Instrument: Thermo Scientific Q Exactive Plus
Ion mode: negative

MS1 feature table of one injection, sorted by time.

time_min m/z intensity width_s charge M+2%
12.44 871.317 1.4e5 3 - -
12.44 739.188 1.2e5 4 - -
12.44 959.356 1.1e5 3 - -
12.44 915.346 1.1e5 3 1 -
12.46 402.286 7.5e5 3 1 -
12.46 351.181 7.0e5 3 - -
12.46 513.289 5.6e5 4 1 -
12.46 465.322 4.6e5 6 1 -
12.46 191.108 2.4e5 4 - -
12.46 373.163 1.6e5 2 - -
12.46 524.351 1.0e5 3 - -
12.47 146.966 8.0e5 4 - -
12.47 549.289 1.7e5 3 - -
12.47 583.292 1.3e5 4 - -
12.47 480.091 1.2e5 3 - -
12.47 567.299 1.2e5 3 - -
12.47 502.112 1.1e5 2 - -
12.48 538.354 8.7e5 3 1 -
12.48 215.165 7.4e5 3 - -
12.48 513.326 4.8e5 4 1 -
12.48 481.263 2.5e5 4 - -
12.48 487.238 1.3e5 2 - -
12.48 507.333 1.3e5 9 - -
12.50 481.318 4.4e5 3 1 -
12.51 395.244 2.6e5 3 - -
12.51 551.305 2.1e5 8 - -
12.51 462.323 2.0e5 5 - -
12.51 247.171 1.2e5 3 - -
12.52 313.239 5.5e5 3 1 -
12.52 389.270 5.0e5 3 1 -
12.52 101.981 4.6e5 7 - -
12.52 447.312 3.7e5 3 1 -
12.52 327.088 3.6e5 3 - -
12.52 535.328 1.8e5 6 1 -
12.52 457.258 1.3e5 3 1 -
12.52 465.232 1.3e5 6 1 -
12.52 399.323 1.1e5 3 - -
12.53 190.929 1.1e6 13 - -
12.53 345.211 2.6e5 3 - -
12.53 511.310 1.5e5 10 - -
12.53 258.916 1.3e5 11 - -
12.53 168.987 1.2e5 7 - -
12.53 309.171 1.0e5 2 - -
12.55 495.279 2.2e5 7 1 -
12.55 421.091 2.0e5 3 - -
12.55 185.950 1.8e5 10 - -
12.55 541.340 1.1e5 3 - -
12.56 479.248 5.2e5 4 1 -
12.56 404.244 4.0e5 3 1 -
12.56 504.333 1.4e5 4 1 -
12.57 447.083 2.8e5 3 - -
12.57 214.880 2.4e5 3 - -
12.57 509.258 2.0e5 3 - -
12.57 533.310 1.7e5 3 1 -
12.58 443.089 9.7e5 5 - -
12.58 605.313 7.9e5 3 1 -
12.58 507.102 6.7e5 3 1 -
12.58 511.096 4.8e5 3 - -
12.58 540.326 4.3e5 4 1 -
12.58 187.861 4.2e5 3 - -
12.58 570.097 3.1e5 3 - -
12.58 407.328 3.1e5 2 - -
12.58 506.085 2.9e5 5 - -
12.58 415.318 2.9e5 2 - -
12.58 189.858 2.6e5 3 - -
12.58 490.318 2.3e5 3 1 -
12.58 644.324 2.0e5 3 1 -
12.58 622.303 1.9e5 5 1 -
12.58 528.105 1.5e5 4 - -
12.58 683.256 1.4e5 3 - -
12.58 637.250 1.4e5 3 1 -
12.58 1075.681 1.4e5 3 - -
12.58 550.107 1.3e5 3 - -
12.59 425.118 4.9e5 2 - -
12.59 525.217 3.2e5 4 1 -
12.59 280.125 1.7e5 46 - -
12.59 241.181 1.0e5 4 - -
12.60 693.422 8.8e5 3 1 -
12.60 385.093 8.4e5 3 1 -
12.60 513.289 5.1e5 3 1 -
12.60 467.301 3.1e5 4 1 -
12.60 451.333 2.1e5 2 - -
12.60 429.265 1.8e5 3 - -
12.60 949.623 1.2e5 2 - -
12.60 511.275 1.1e5 3 - -
12.60 421.296 1.1e5 3 - -
12.61 511.328 7.4e5 13 1 51
12.61 479.338 6.9e5 3 1 -
12.61 535.200 6.3e5 3 1 19
12.61 801.552 3.8e5 2 - -
12.61 449.291 3.4e5 4 1 -
12.61 463.307 3.1e5 3 1 -
12.61 287.223 3.0e5 4 1 -
12.61 474.286 2.4e5 3 1 -
12.61 557.315 2.2e5 3 1 -
12.61 521.258 2.0e5 5 1 -
12.61 343.212 1.9e5 2 - -
12.61 879.522 1.7e5 2 - -
12.61 764.544 1.6e5 2 - -
12.61 576.202 1.1e5 2 - -
